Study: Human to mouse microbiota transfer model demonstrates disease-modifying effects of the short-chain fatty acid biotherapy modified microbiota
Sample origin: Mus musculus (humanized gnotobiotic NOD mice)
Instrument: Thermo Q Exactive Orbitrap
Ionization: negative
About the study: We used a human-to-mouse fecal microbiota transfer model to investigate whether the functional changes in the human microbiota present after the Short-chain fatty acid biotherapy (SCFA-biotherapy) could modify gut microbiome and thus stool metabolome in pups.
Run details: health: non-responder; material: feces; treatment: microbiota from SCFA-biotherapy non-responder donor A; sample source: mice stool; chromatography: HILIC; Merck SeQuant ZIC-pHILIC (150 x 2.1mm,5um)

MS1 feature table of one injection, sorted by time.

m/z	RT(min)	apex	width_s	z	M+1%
237.0403	16.23	2.1e5	21	-	-
167.9971	16.24	5.7e5	15	-	-
260.0230	16.26	5.7e5	18	-	-
116.9507	16.26	2.2e5	18	-	-
421.1397	16.28	3.3e5	17	1	25
327.1557	16.28	2.6e5	15	-	-
379.0644	16.29	1.3e6	33	-	-
333.0825	16.29	2.5e5	21	-	-
489.3026	16.31	5.6e5	169	1	35
182.9700	16.31	2.1e5	16	-	-
371.0825	16.32	5.7e5	16	-	-
286.0026	16.34	1.3e6	20	-	-
142.4976	16.34	4.3e5	21	-	-
262.0566	16.37	2.0e6	17	1	12
324.1300	16.37	2.1e5	18	-	-
230.0304	16.38	1.4e6	16	1	10
168.0301	16.38	5.4e5	16	-	-
130.5247	16.38	2.5e5	12	-	-
116.9458	16.38	2.5e5	11	-	-
96.9696	16.40	4.6e5	26	-	-
433.1808	16.40	3.4e5	25	1	34
103.0036	16.41	2.0e6	14	-	-
300.0125	16.41	4.1e5	17	-	-
291.1196	16.41	3.1e5	27	-	-
247.0303	16.41	3.1e5	15	-	-
381.2139	16.43	5.9e5	19	1	29
325.0921	16.43	4.8e5	16	-	-
272.0774	16.43	2.0e5	22	-	-
315.1309	16.44	1.4e6	20	1	16
437.1408	16.44	2.1e5	21	-	-
260.0343	16.46	8.5e5	15	1	12
488.3084	16.46	4.5e5	183	-	-
314.0283	16.46	2.7e5	16	-	-
122.0246	16.47	5.5e5	18	-	-
260.1249	16.47	4.8e5	16	-	-
221.9719	16.47	3.3e5	18	-	-
352.0883	16.47	2.8e5	30	-	-
199.9085	16.47	2.4e5	44	-	-
276.0722	16.49	1.3e6	22	-	-
178.0719	16.51	4.3e5	15	-	-
